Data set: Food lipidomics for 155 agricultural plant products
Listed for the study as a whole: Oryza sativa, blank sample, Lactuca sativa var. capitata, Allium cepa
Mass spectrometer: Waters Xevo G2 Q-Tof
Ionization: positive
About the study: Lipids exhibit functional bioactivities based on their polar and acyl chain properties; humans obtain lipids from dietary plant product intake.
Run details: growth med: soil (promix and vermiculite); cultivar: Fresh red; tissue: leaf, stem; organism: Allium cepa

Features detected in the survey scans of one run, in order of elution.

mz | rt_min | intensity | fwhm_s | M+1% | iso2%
677.726 | 10.92 | 3.2e2 | 2 | - | -
904.881 | 10.93 | 1.2e3 | 3 | 71 | 11
111.089 | 10.93 | 4.7e2 | 2 | - | -
892.526 | 10.93 | 4.1e2 | 1 | - | -
951.906 | 10.93 | 3.1e2 | 4 | - | -
190.962 | 10.93 | 8.3e2 | 2 | - | -
995.913 | 10.93 | 3.8e2 | 4 | - | -
782.570 | 10.93 | 3.1e2 | 2 | - | -
714.504 | 10.93 | 6.0e2 | 1 | - | -
688.497 | 10.93 | 3.5e2 | 6 | - | -
940.893 | 10.93 | 3.0e2 | 2 | - | -
871.574 | 10.94 | 1.2e3 | 5 | 67 | -
219.175 | 10.94 | 2.6e2 | 2 | - | -
338.338 | 10.94 | 6.7e2 | 1 | - | -
130.053 | 10.94 | 4.2e2 | 3 | - | -
980.902 | 10.95 | 5.9e2 | 4 | - | -
695.725 | 10.96 | 5.7e2 | 3 | - | -
720.756 | 10.96 | 4.7e2 | 2 | - | -
758.558 | 10.96 | 4.2e2 | 3 | - | -
677.715 | 10.96 | 3.6e2 | 2 | - | -
125.104 | 10.96 | 3.4e2 | 1 | - | -
171.149 | 10.96 | 3.3e2 | 3 | - | -
996.935 | 10.96 | 3.2e2 | 5 | - | -
338.345 | 10.96 | 2.6e2 | 2 | - | -
111.093 | 10.98 | 3.7e2 | 6 | - | -
872.576 | 10.98 | 6.9e2 | 5 | - | -
716.507 | 10.98 | 4.6e2 | 3 | - | -
1247.065 | 10.99 | 4.0e2 | 3 | - | -
783.577 | 10.99 | 3.2e2 | 3 | - | -
915.851 | 11.00 | 4.9e2 | 2 | - | -
758.567 | 11.00 | 3.7e2 | 5 | - | -
852.818 | 11.01 | 2.8e2 | 2 | - | -
279.154 | 11.01 | 6.4e2 | 3 | - | -
536.435 | 11.01 | 5.8e2 | 9 | - | -
392.288 | 11.01 | 4.3e2 | 3 | - | -
871.574 | 11.01 | 8.8e2 | 1 | - | -
852.842 | 11.02 | 4.2e2 | 2 | - | -
893.526 | 11.02 | 4.1e2 | 4 | - | -
780.550 | 11.02 | 3.6e2 | 3 | - | -
171.146 | 11.03 | 7.3e2 | 2 | - | -
279.161 | 11.03 | 2.9e2 | 3 | - | -
940.901 | 11.03 | 2.6e2 | 3 | 65 | -
982.933 | 11.04 | 3.1e2 | 1 | - | -
852.851 | 11.04 | 4.0e2 | 2 | 49 | -
129.095 | 11.04 | 3.1e2 | 2 | - | -
190.957 | 11.04 | 9.1e2 | 6 | - | -
690.530 | 11.04 | 5.0e2 | 2 | - | -
188.961 | 11.05 | 8.0e2 | 2 | - | -
940.927 | 11.05 | 3.4e2 | 2 | 73 | -
892.527 | 11.05 | 2.7e2 | 3 | - | -
207.157 | 11.06 | 4.4e2 | 3 | - | -
691.511 | 11.06 | 3.5e2 | 3 | - | -
241.204 | 11.06 | 4.2e2 | 2 | - | -
167.034 | 11.07 | 5.2e2 | 2 | - | -
893.523 | 11.07 | 5.1e2 | 2 | - | -
940.892 | 11.07 | 3.9e2 | 3 | - | -
714.526 | 11.07 | 3.6e2 | 3 | - | -
1040.971 | 11.07 | 2.5e2 | 2 | - | -
872.570 | 11.08 | 8.6e2 | 2 | - | -
690.500 | 11.08 | 6.2e2 | 3 | 43 | -
139.120 | 11.08 | 2.9e2 | 2 | - | -
941.911 | 11.08 | 2.6e2 | 1 | - | -
139.124 | 11.09 | 4.0e2 | 2 | - | -
171.144 | 11.09 | 5.2e2 | 3 | - | -
716.526 | 11.09 | 3.4e2 | 3 | - | -
715.520 | 11.09 | 2.8e2 | 4 | - | -
207.153 | 11.09 | 2.6e2 | 2 | - | -
130.050 | 11.10 | 3.0e2 | 2 | - | -
171.148 | 11.10 | 3.7e2 | 2 | - | -
1035.960 | 11.10 | 2.8e2 | 3 | - | -
147.932 | 11.11 | 1.1e3 | 12 | - | -
994.942 | 11.11 | 9.4e2 | 4 | - | -
782.541 | 11.11 | 4.4e2 | 2 | - | -
149.024 | 11.11 | 8.2e2 | 3 | - | -
188.958 | 11.11 | 8.0e2 | 9 | - | -
940.915 | 11.11 | 3.6e2 | 3 | - | -
996.960 | 11.11 | 3.4e2 | 3 | - | -
995.923 | 11.12 | 6.9e2 | 3 | - | -
118.084 | 11.12 | 5.1e2 | 2 | - | -
690.515 | 11.12 | 4.7e2 | 3 | - | -
575.504 | 11.12 | 3.1e2 | 2 | - | -
871.592 | 11.12 | 4.9e2 | 2 | - | -
893.533 | 11.12 | 4.1e2 | 3 | - | -
673.480 | 11.13 | 2.6e2 | 3 | - | -
149.024 | 11.13 | 1.2e3 | 12 | - | -
536.445 | 11.13 | 4.1e2 | 4 | - | -
894.550 | 11.14 | 4.0e2 | 5 | - | -
758.575 | 11.14 | 4.8e2 | 6 | - | -
994.944 | 11.14 | 4.9e2 | 2 | - | -
139.047 | 11.14 | 2.9e2 | 2 | - | -
782.573 | 11.14 | 2.7e2 | 3 | - | -
691.532 | 11.15 | 3.3e2 | 3 | - | -
392.292 | 11.15 | 3.1e2 | 4 | - | -
695.474 | 11.15 | 2.7e2 | 3 | - | -
129.101 | 11.15 | 6.3e2 | 3 | - | -
690.504 | 11.16 | 5.2e2 | 2 | - | -
714.516 | 11.16 | 3.8e2 | 2 | - | -
111.096 | 11.16 | 2.9e2 | 1 | - | -
149.932 | 11.16 | 9.7e2 | 8 | - | -
190.955 | 11.16 | 9.2e2 | 2 | - | -
893.897 | 11.17 | 8.3e2 | 1 | - | -
872.580 | 11.17 | 5.0e2 | 3 | - | -
671.462 | 11.17 | 4.4e2 | 2 | - | -
688.498 | 11.17 | 3.2e2 | 4 | 46 | -
118.087 | 11.17 | 2.7e2 | 5 | - | -
279.159 | 11.17 | 4.5e2 | 2 | - | -
139.122 | 11.17 | 3.6e2 | 2 | - | -
688.487 | 11.17 | 3.3e2 | 2 | 45 | -
983.938 | 11.17 | 2.7e2 | 3 | - | -
198.160 | 11.17 | 2.5e2 | 3 | - | -
129.105 | 11.18 | 3.8e2 | 5 | - | -
391.285 | 11.18 | 1.6e3 | 3 | 29 | -
167.037 | 11.18 | 6.5e2 | 2 | - | -
149.019 | 11.19 | 4.2e2 | 3 | 20 | -
893.546 | 11.19 | 4.7e2 | 2 | - | -
895.903 | 11.19 | 3.8e2 | 2 | - | -
871.578 | 11.20 | 1.1e3 | 11 | - | -
279.155 | 11.20 | 8.8e2 | 1 | - | -
536.435 | 11.20 | 7.9e2 | 2 | - | -
169.131 | 11.20 | 6.2e2 | 3 | - | -
690.515 | 11.20 | 8.4e2 | 1 | - | -
241.205 | 11.21 | 3.5e2 | 5 | - | -
964.936 | 11.21 | 2.8e2 | 1 | - | -
111.093 | 11.21 | 3.0e2 | 5 | - | -
1086.025 | 11.21 | 2.7e2 | 3 | - | -
167.031 | 11.22 | 4.0e2 | 2 | - | -
636.644 | 11.22 | 3.6e2 | 3 | - | -
691.509 | 11.22 | 3.2e2 | 2 | - | -
894.881 | 11.23 | 1.2e3 | 2 | - | -
954.906 | 11.23 | 3.4e2 | 2 | - | -
895.544 | 11.23 | 3.0e2 | 4 | - | -
712.496 | 11.23 | 2.8e2 | 2 | - | -
935.938 | 11.23 | 4.8e2 | 2 | - | -
171.150 | 11.23 | 2.8e2 | 3 | - | -
188.959 | 11.23 | 8.7e2 | 2 | - | -
872.586 | 11.23 | 6.7e2 | 4 | - | -
933.910 | 11.23 | 6.5e2 | 5 | - | -
695.464 | 11.24 | 2.7e2 | 4 | - | -
171.147 | 11.25 | 5.8e2 | 3 | - | -
981.743 | 11.25 | 5.6e2 | 1 | 44 | 42
918.903 | 11.25 | 4.8e2 | 5 | - | -
392.281 | 11.25 | 2.8e2 | 3 | - | -
190.957 | 11.26 | 7.7e2 | 4 | - | -
895.888 | 11.26 | 5.3e2 | 4 | - | -
919.915 | 11.26 | 4.9e2 | 4 | 47 | -
536.427 | 11.26 | 4.4e2 | 3 | - | -
111.090 | 11.26 | 3.5e2 | 5 | - | -
894.859 | 11.27 | 1.2e3 | 3 | - | -
716.509 | 11.27 | 3.3e2 | 3 | - | -
892.530 | 11.27 | 3.1e2 | 2 | - | -
690.503 | 11.27 | 4.3e2 | 3 | - | -
893.548 | 11.27 | 4.2e2 | 2 | - | -
981.760 | 11.27 | 3.9e2 | 2 | - | -
167.037 | 11.28 | 4.8e2 | 4 | - | -
241.206 | 11.28 | 3.6e2 | 3 | - | -
199.173 | 11.28 | 3.4e2 | 3 | - | -
934.911 | 11.28 | 6.0e2 | 5 | - | -
1085.005 | 11.28 | 3.4e2 | 2 | - | -
983.746 | 11.28 | 2.6e2 | 3 | 64 | -
758.576 | 11.30 | 3.9e2 | 3 | - | -
170.129 | 11.30 | 1.2e3 | 40 | 12 | -
897.842 | 11.30 | 3.7e2 | 1 | - | -
782.567 | 11.30 | 3.3e2 | 2 | - | -
714.506 | 11.30 | 4.9e2 | 4 | - | -
715.500 | 11.30 | 3.3e2 | 2 | - | -
279.163 | 11.31 | 4.3e2 | 3 | - | -
689.500 | 11.31 | 3.4e2 | 2 | - | -
536.439 | 11.31 | 5.1e2 | 2 | - | -
894.916 | 11.31 | 2.9e2 | 3 | - | -
871.599 | 11.32 | 4.7e2 | 3 | - | -
170.122 | 11.32 | 4.7e2 | 2 | - | -
933.919 | 11.32 | 4.1e2 | 1 | - | -
139.122 | 11.32 | 2.6e2 | 2 | - | -
688.477 | 11.33 | 5.7e2 | 2 | - | -
894.542 | 11.33 | 3.0e2 | 2 | - | -
149.020 | 11.33 | 7.3e2 | 2 | - | -
892.561 | 11.33 | 3.0e2 | 2 | - | -
695.463 | 11.33 | 2.7e2 | 3 | - | -
371.315 | 11.34 | 2.6e2 | 2 | - | -
872.579 | 11.35 | 4.0e2 | 2 | - | -
130.049 | 11.35 | 4.0e2 | 2 | - | -
782.572 | 11.35 | 2.7e2 | 3 | - | -
690.509 | 11.35 | 6.6e2 | 7 | - | -
893.551 | 11.36 | 4.5e2 | 3 | - | -
1196.138 | 11.36 | 4.4e2 | 3 | - | -
167.036 | 11.36 | 3.7e2 | 1 | - | -
690.524 | 11.37 | 4.1e2 | 4 | - | -
198.161 | 11.37 | 2.8e2 | 2 | - | -
338.340 | 11.37 | 4.1e2 | 2 | - | -
537.436 | 11.37 | 3.0e2 | 2 | - | -
279.165 | 11.37 | 2.6e2 | 2 | - | -
171.146 | 11.38 | 2.6e2 | 4 | - | -
392.288 | 11.38 | 5.8e2 | 5 | - | -
1286.987 | 11.38 | 3.3e2 | 1 | - | -
573.492 | 11.38 | 2.6e2 | 2 | - | -
279.156 | 11.39 | 5.9e2 | 2 | - | -
893.560 | 11.40 | 4.5e2 | 2 | - | -
167.033 | 11.40 | 3.7e2 | 3 | - | -
1196.110 | 11.40 | 5.8e2 | 2 | - | -
1197.128 | 11.40 | 3.9e2 | 4 | - | -
536.440 | 11.41 | 5.1e2 | 7 | - | -
111.091 | 11.41 | 3.8e2 | 6 | - | -
1284.999 | 11.41 | 2.5e2 | 4 | 88 | -
170.130 | 11.41 | 9.6e2 | 4 | 13 | -
338.346 | 11.42 | 5.3e2 | 3 | - | -
241.198 | 11.42 | 3.4e2 | 3 | - | -
1284.007 | 11.42 | 2.8e2 | 2 | - | -
1196.125 | 11.43 | 8.7e2 | 2 | - | -
1195.147 | 11.44 | 7.9e2 | 2 | - | -
893.540 | 11.44 | 7.6e2 | 2 | - | -
758.567 | 11.44 | 3.4e2 | 7 | - | -
688.484 | 11.44 | 3.0e2 | 4 | - | -
871.576 | 11.45 | 1.2e3 | 2 | 48 | -
982.931 | 11.45 | 3.4e2 | 4 | - | -
149.023 | 11.45 | 1.2e3 | 10 | - | -
894.524 | 11.45 | 2.7e2 | 2 | - | -
871.570 | 11.46 | 9.9e2 | 15 | 60 | -
121.123 | 11.46 | 2.9e2 | 1 | - | -
690.513 | 11.46 | 6.7e2 | 2 | - | -
170.133 | 11.47 | 7.2e2 | 2 | - | -
167.035 | 11.47 | 3.8e2 | 4 | - | -
111.094 | 11.47 | 3.2e2 | 2 | - | -
338.338 | 11.47 | 2.7e2 | 3 | - | -
1283.977 | 11.48 | 4.5e2 | 2 | - | -
873.599 | 11.48 | 3.6e2 | 2 | - | -
894.543 | 11.48 | 2.8e2 | 2 | - | -
932.920 | 11.48 | 1.1e3 | 3 | - | -
942.899 | 11.48 | 5.8e2 | 2 | - | -
451.485 | 11.48 | 2.7e2 | 3 | - | -
933.922 | 11.48 | 1.2e3 | 5 | - | -
759.550 | 11.48 | 2.5e2 | 3 | - | -
714.509 | 11.49 | 6.5e2 | 12 | - | -
279.156 | 11.49 | 4.9e2 | 2 | - | -
688.463 | 11.49 | 2.6e2 | 3 | - | -
427.382 | 11.49 | 2.6e2 | 3 | - | -
871.601 | 11.50 | 5.5e2 | 2 | - | -
536.441 | 11.50 | 5.1e2 | 2 | - | -
783.585 | 11.50 | 3.5e2 | 1 | - | -
943.906 | 11.50 | 3.3e2 | 5 | - | -
722.770 | 11.50 | 6.0e2 | 2 | - | -
983.937 | 11.51 | 3.2e2 | 4 | - | -
688.497 | 11.51 | 2.8e2 | 3 | - | -
933.925 | 11.51 | 7.0e2 | 3 | - | -
934.915 | 11.51 | 3.0e2 | 4 | - | -
129.104 | 11.51 | 2.6e2 | 7 | - | -
118.089 | 11.52 | 4.1e2 | 2 | - | -
716.523 | 11.52 | 3.5e2 | 2 | - | -
111.091 | 11.52 | 3.1e2 | 2 | - | -
190.960 | 11.52 | 7.0e2 | 1 | - | -
758.553 | 11.52 | 3.1e2 | 1 | - | -
207.163 | 11.52 | 2.8e2 | 3 | - | -
712.486 | 11.53 | 6.3e2 | 2 | - | -
894.544 | 11.53 | 4.1e2 | 4 | - | -
392.278 | 11.53 | 4.6e2 | 2 | - | -
932.939 | 11.54 | 5.2e2 | 3 | - | -
748.796 | 11.54 | 3.1e2 | 5 | - | -
139.121 | 11.54 | 2.5e2 | 1 | - | -
170.129 | 11.54 | 1.2e3 | 10 | - | -
893.535 | 11.54 | 5.2e2 | 2 | - | -
691.509 | 11.54 | 4.2e2 | 2 | - | -
695.448 | 11.54 | 2.8e2 | 3 | - | -
129.101 | 11.55 | 4.4e2 | 3 | - | -
942.892 | 11.55 | 4.0e2 | 2 | - | -
111.094 | 11.55 | 3.7e2 | 2 | - | -
689.492 | 11.55 | 3.0e2 | 2 | - | -
695.466 | 11.56 | 4.1e2 | 2 | - | -
782.571 | 11.56 | 2.7e2 | 3 | - | -
722.762 | 11.56 | 8.7e2 | 2 | - | -
207.153 | 11.57 | 3.5e2 | 2 | - | -
188.958 | 11.57 | 7.6e2 | 11 | - | -
536.442 | 11.57 | 4.1e2 | 2 | - | -
111.090 | 11.57 | 3.3e2 | 3 | - | -
715.503 | 11.57 | 5.8e2 | 2 | - | -
118.085 | 11.58 | 3.8e2 | 7 | - | -
892.538 | 11.58 | 2.8e2 | 3 | - | -
758.598 | 11.58 | 2.5e2 | 2 | - | -
167.031 | 11.59 | 3.9e2 | 2 | - | -
241.205 | 11.59 | 2.8e2 | 2 | - | -
279.160 | 11.59 | 4.5e2 | 3 | - | -
392.289 | 11.60 | 6.1e2 | 3 | - | -
129.104 | 11.60 | 4.2e2 | 4 | - | -
279.087 | 11.60 | 2.5e2 | 2 | - | -
139.122 | 11.60 | 5.0e2 | 1 | - | -
171.150 | 11.60 | 3.7e2 | 2 | - | -
714.497 | 11.60 | 3.3e2 | 3 | - | -
758.580 | 11.60 | 3.0e2 | 2 | - | -
893.551 | 11.61 | 6.2e2 | 4 | - | -
691.505 | 11.61 | 3.9e2 | 3 | 55 | -
536.434 | 11.61 | 3.6e2 | 3 | - | -
872.587 | 11.62 | 7.4e2 | 2 | - | -
673.476 | 11.62 | 4.0e2 | 1 | - | -
695.458 | 11.62 | 4.0e2 | 2 | - | -
149.925 | 11.62 | 5.1e2 | 2 | - | -
716.520 | 11.62 | 2.6e2 | 2 | - | -
147.931 | 11.63 | 1.1e3 | 26 | - | -
241.198 | 11.63 | 4.6e2 | 2 | - | -
199.172 | 11.63 | 3.5e2 | 2 | - | -
118.082 | 11.63 | 2.8e2 | 1 | - | -
450.350 | 11.64 | 2.9e2 | 2 | - | -
712.461 | 11.64 | 2.6e2 | 2 | - | -
714.521 | 11.64 | 6.7e2 | 5 | - | -
893.538 | 11.64 | 4.1e2 | 3 | - | -
536.426 | 11.64 | 3.2e2 | 2 | - | -
198.161 | 11.65 | 2.6e2 | 2 | - | -
968.937 | 11.66 | 5.2e2 | 3 | 70 | -
338.340 | 11.66 | 5.2e2 | 1 | - | -
130.049 | 11.66 | 2.8e2 | 2 | - | -
908.499 | 11.67 | 2.6e2 | 1 | - | -
156.106 | 11.67 | 3.8e2 | 2 | - | -
121.125 | 11.67 | 2.8e2 | 2 | - | -
129.100 | 11.68 | 5.4e2 | 2 | - | -
171.141 | 11.68 | 8.9e2 | 2 | - | -
190.957 | 11.69 | 8.7e2 | 5 | - | -
695.464 | 11.69 | 2.5e2 | 3 | 65 | -
188.955 | 11.69 | 5.0e2 | 4 | - | -
1022.963 | 11.69 | 4.1e2 | 4 | 90 | -
758.561 | 11.69 | 3.2e2 | 3 | - | -
114.091 | 11.69 | 3.1e2 | 2 | - | -
691.514 | 11.69 | 3.0e2 | 1 | - | -
873.574 | 11.70 | 2.7e2 | 7 | - | -
1022.985 | 11.70 | 5.2e2 | 2 | - | -
279.158 | 11.71 | 5.3e2 | 5 | - | -
758.573 | 11.71 | 2.9e2 | 5 | - | -
690.502 | 11.71 | 7.3e2 | 10 | - | -
129.107 | 11.71 | 3.4e2 | 2 | - | -
338.347 | 11.71 | 3.0e2 | 6 | - | -
691.522 | 11.71 | 3.0e2 | 1 | - | -
716.521 | 11.72 | 4.0e2 | 2 | - | -
118.086 | 11.72 | 3.7e2 | 5 | - | -
167.037 | 11.72 | 3.1e2 | 2 | - | -
715.516 | 11.72 | 2.6e2 | 2 | - | -
1022.946 | 11.73 | 4.4e2 | 3 | 86 | -
169.135 | 11.73 | 4.3e2 | 2 | - | -
131.107 | 11.73 | 2.8e2 | 2 | - | -
690.522 | 11.74 | 4.2e2 | 3 | - | -
712.494 | 11.74 | 4.2e2 | 2 | - | -
111.091 | 11.74 | 3.9e2 | 6 | - | -
688.487 | 11.75 | 2.9e2 | 6 | - | -
170.129 | 11.75 | 1.0e3 | 5 | 16 | -
872.580 | 11.75 | 4.7e2 | 3 | - | -
158.155 | 11.75 | 3.7e2 | 2 | - | -
149.930 | 11.75 | 1.2e3 | 22 | - | -
536.436 | 11.75 | 6.5e2 | 3 | - | -
871.555 | 11.75 | 6.0e2 | 2 | - | -
167.032 | 11.75 | 4.1e2 | 6 | - | -
895.549 | 11.76 | 3.7e2 | 2 | - | -
199.170 | 11.76 | 3.1e2 | 4 | - | -
392.292 | 11.76 | 5.5e2 | 2 | - | -
171.148 | 11.77 | 3.5e2 | 6 | - | -
170.133 | 11.78 | 5.8e2 | 2 | - | -
782.554 | 11.78 | 4.1e2 | 4 | - | -
719.473 | 11.78 | 2.8e2 | 1 | - | -
691.514 | 11.78 | 3.8e2 | 2 | - | -
279.156 | 11.78 | 3.6e2 | 3 | - | -
167.032 | 11.80 | 4.5e2 | 4 | - | -
537.437 | 11.80 | 3.8e2 | 2 | - | -
871.565 | 11.81 | 6.4e2 | 3 | - | -
690.511 | 11.81 | 4.4e2 | 3 | - | -
695.478 | 11.81 | 3.1e2 | 2 | - | -
188.957 | 11.81 | 9.7e2 | 9 | - | -
893.556 | 11.81 | 3.3e2 | 3 | - | -
118.085 | 11.81 | 3.2e2 | 2 | - | -
171.123 | 11.81 | 3.8e2 | 1 | - | -
207.157 | 11.83 | 2.8e2 | 3 | - | -
129.105 | 11.83 | 4.6e2 | 3 | - | -
691.494 | 11.83 | 3.5e2 | 2 | - | -
169.132 | 11.83 | 3.2e2 | 3 | - | -
111.114 | 11.83 | 2.6e2 | 2 | - | -
199.169 | 11.84 | 3.1e2 | 2 | - | -
872.573 | 11.84 | 6.2e2 | 3 | 35 | -
391.277 | 11.85 | 1.2e3 | 2 | - | -
758.560 | 11.85 | 3.8e2 | 6 | - | -
153.123 | 11.85 | 3.2e2 | 2 | - | -
149.930 | 11.85 | 1.1e3 | 8 | - | -
673.477 | 11.85 | 3.9e2 | 2 | - | -
338.341 | 11.85 | 3.3e2 | 3 | - | -
149.022 | 11.86 | 1.0e3 | 5 | - | -
167.033 | 11.86 | 3.6e2 | 4 | - | -
129.100 | 11.87 | 4.1e2 | 3 | - | -
920.917 | 11.87 | 4.8e2 | 2 | - | -
207.158 | 11.87 | 3.3e2 | 2 | - | -
139.122 | 11.87 | 2.8e2 | 6 | - | -
171.148 | 11.87 | 3.3e2 | 2 | - | -
893.518 | 11.88 | 6.4e2 | 3 | - | -
536.438 | 11.88 | 4.4e2 | 2 | - | -
391.286 | 11.89 | 1.5e3 | 2 | - | -
170.129 | 11.89 | 1.3e3 | 4 | - | -
714.487 | 11.89 | 2.7e2 | 3 | - | -
691.501 | 11.90 | 6.7e2 | 1 | - | -
892.556 | 11.90 | 2.9e2 | 3 | - | -
871.577 | 11.90 | 1.1e3 | 9 | - | -
758.578 | 11.90 | 4.1e2 | 2 | - | -
688.485 | 11.91 | 3.6e2 | 2 | - | -
171.135 | 11.91 | 3.4e2 | 2 | - | -
690.508 | 11.91 | 4.3e2 | 3 | - | -
872.575 | 11.91 | 6.3e2 | 2 | - | -
714.506 | 11.91 | 4.3e2 | 2 | - | -
129.097 | 11.91 | 3.9e2 | 2 | - | -
130.048 | 11.91 | 3.0e2 | 3 | - | -
391.280 | 11.92 | 1.5e3 | 2 | - | -
